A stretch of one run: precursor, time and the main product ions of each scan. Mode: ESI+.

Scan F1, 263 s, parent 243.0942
97.9584 11
122.0693 11
130.0692 20
132.0561 11
138.0268 11
140.0519 12
145.0782 22
145.1145 13
148.0408 13
153.1436 13
154.0689 32
156.1445 14
157.0671 18
159.0938 12
159.1193 12
166.0484 11
170.0753 55
172.0905 86
173.0676 12
173.0961 23
173.1277 13
179.0413 13
179.0652 16
181.0813 100
182.0822 18
183.0462 16
188.0792 12
198.0708 59
199.0919 44
201.0614 12
209.0797 24
216.0829 30
222.0982 13
224.0904 11
229.1565 13
243.0919 57

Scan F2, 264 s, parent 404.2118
99.0473 24
120.0848 25
141.0699 19
149.0587 18
159.0958 25
164.0822 15
169.1077 15
175.0421 15
183.0717 17
187.1006 27
193.1012 21
196.0893 17
201.1485 15
217.1084 15
229.0926 24
229.1201 15
231.1223 23
242.7452 15
245.1389 15
248.0919 18
254.0865 15
257.1973 16
260.0936 16
262.1654 15
285.1219 22
285.1473 18
296.2510 16
312.9714 15
323.1096 15
337.2203 15
338.1677 18
341.1647 22
364.2039 15
375.2083 15
393.2128 28
404.2116 100

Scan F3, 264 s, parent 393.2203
99.0453 7
118.0702 26
120.0832 12
129.1071 6
130.0694 11
131.0799 9
136.0774 6
144.0340 9
144.0832 10
159.0908 6
164.0738 30
166.0928 6
172.1151 6
181.0533 7
190.0902 99
205.1316 6
213.0618 6
219.1190 6
235.1129 6
237.1138 6
247.1088 6
253.0906 10
255.1198 8
272.1268 6
287.1533 8
303.1446 7
305.1632 10
309.1885 7
318.1905 6
347.1780 7
349.1864 7
351.1185 6
351.1798 100
375.2072 6
391.2006 11
393.2213 7

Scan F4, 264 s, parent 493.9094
110.0750 100
120.0834 31
132.0820 14
136.0791 52
145.0962 11
146.0641 14
162.1099 14
166.0647 27
166.0895 15
173.1354 14
174.0954 12
192.1081 14
199.0861 12
201.1287 18
202.0934 14
203.0803 14
207.1280 14
211.1095 11
214.1250 15
215.1429 12
219.1088 11
229.1196 20
235.1235 32
237.1291 65
238.1285 13
257.1442 32
283.1557 18
286.1428 12
310.1190 13
315.1913 11
382.1592 21
389.2280 12
400.1799 12
442.7671 14
458.2038 16
492.2377 11

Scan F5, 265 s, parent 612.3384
110.0742 44
111.0691 23
120.0852 22
123.0858 25
129.1014 18
136.0803 22
141.1071 27
169.1018 83
180.1118 21
181.0980 20
183.1568 24
185.0944 20
187.1458 21
189.1320 17
197.1349 23
201.1221 18
212.1421 17
213.1617 22
229.1574 22
249.1670 25
259.0783 18
262.1368 17
263.1512 16
280.1461 100
286.1821 82
311.1875 18
315.1622 19
322.0956 16
387.2290 20
393.2307 46
394.2435 18
395.2446 26
517.2479 19
546.2808 17
592.3970 16
610.3329 16

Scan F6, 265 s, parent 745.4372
120.0849 1
133.0902 1
134.0893 1
141.0581 1
145.1048 1
172.0414 1
173.0925 1
177.1169 1
182.0716 1
192.0135 1
196.1023 1
199.1074 1
217.0965 1
230.1534 1
233.1698 1
245.1384 1
255.1517 1
295.1370 1
359.1500 1
376.2518 1
387.1032 1
409.1359 1
420.1248 1
472.7963 1
508.5573 1
553.1369 1
553.7167 1
592.2379 1
599.3264 1
708.9360 1
709.4739 1
741.3941 1
742.4191 1
743.4132 1
743.7120 1
745.4371 100

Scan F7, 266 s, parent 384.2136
105.0716 6
120.0843 16
133.0882 10
138.0954 9
145.0193 6
148.0806 7
161.0645 7
166.0895 8
168.1115 5
177.1163 15
180.0675 7
182.0903 6
185.1054 6
189.0458 9
192.0879 5
205.1354 7
208.1006 9
210.1070 6
216.1077 6
240.1292 7
243.1196 5
245.0704 5
251.0786 10
255.0851 6
260.1387 7
277.1069 8
322.1340 5
331.2195 6
366.1073 5
381.7019 5
384.2131 100

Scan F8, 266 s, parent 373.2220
93.0538 30
95.0916 28
120.0857 61
125.0743 29
129.0919 35
130.0918 29
132.0880 52
133.0909 87
134.0976 31
136.0804 43
145.0019 31
151.1557 30
171.1196 43
177.1143 100
181.0573 30
183.1536 36
185.0761 29
187.1121 28
195.1518 28
197.1403 41
199.0989 59
201.1293 35
208.1207 32
217.1007 32
234.0980 30
235.1317 29
263.1030 38
283.1198 29
283.1519 29
305.1647 37
319.0956 29
322.1458 37
347.1800 34
367.7522 30
371.2054 29

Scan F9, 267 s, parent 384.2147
105.0740 10
116.0748 8
120.0839 18
129.1070 8
130.0697 11
133.0877 16
147.1138 10
148.0765 9
152.0754 9
164.0717 8
177.1129 9
181.0455 8
188.0747 12
205.1351 9
208.1011 13
227.0609 13
233.0835 12
240.1297 34
241.1353 9
251.0875 13
259.1441 9
282.0966 9
283.7851 8
288.1280 8
302.1717 12
309.1476 12
325.2042 10
325.6596 8
336.2329 8
337.1594 12
374.2257 10
381.7109 12
382.1507 10
382.2083 11
382.2450 11
384.2121 100

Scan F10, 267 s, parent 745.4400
110.0815 2
124.0983 1
133.0864 3
136.0847 1
178.1138 2
196.0983 2
226.1547 2
227.1846 2
229.1624 2
346.2239 2
371.1341 1
390.2404 2
399.2365 2
413.2603 2
455.3102 1
484.2418 2
493.3034 1
494.3592 2
502.2875 1
506.3195 1
527.1758 1
552.7829 2
560.6688 1
561.2461 2
575.3147 1
579.1114 1
581.2420 1
591.1174 2
613.3657 2
664.0521 2
664.1158 2
709.4891 1
742.4227 2
743.3925 2
743.4901 1
745.4393 100

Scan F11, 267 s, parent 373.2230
95.0918 34
104.8920 33
120.0855 40
126.0970 32
133.0887 100
133.1206 30
140.1557 33
152.0659 28
156.1075 57
165.0385 28
173.0705 32
177.1150 74
182.1402 31
183.1191 28
188.0773 31
190.0551 28
191.0324 28
201.1294 41
210.1075 28
214.1358 28
217.1468 36
228.7809 37
229.1614 31
238.1135 29
258.2288 30
263.1465 41
282.0833 30
295.1599 29
299.1481 29
327.1732 29
340.2323 28
353.1824 41
354.1618 28

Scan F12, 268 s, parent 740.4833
120.0850 17
133.0893 100
159.1080 14
169.1159 11
175.1046 26
177.1158 36
180.1098 11
185.1274 11
197.1295 14
261.1662 11
304.1664 11
309.1986 18
322.9034 11
335.2167 11
338.1821 11
341.1868 16
343.1497 11
364.0989 11
389.1541 21
393.6576 12
402.1826 11
418.2781 13
432.1278 11
442.2397 12
467.2253 11
479.1636 11
485.2958 16
486.6506 11
505.7069 11
527.7243 11
543.9899 12
578.2124 12
631.2713 11
679.4274 13
724.4683 11
740.4742 21

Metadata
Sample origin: Homo sapiens
MS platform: maXis
Study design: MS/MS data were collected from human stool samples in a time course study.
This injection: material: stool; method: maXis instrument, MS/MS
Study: Human Stool Study from Human Stool
Tags: Human, Time Course, Stool
MassIVE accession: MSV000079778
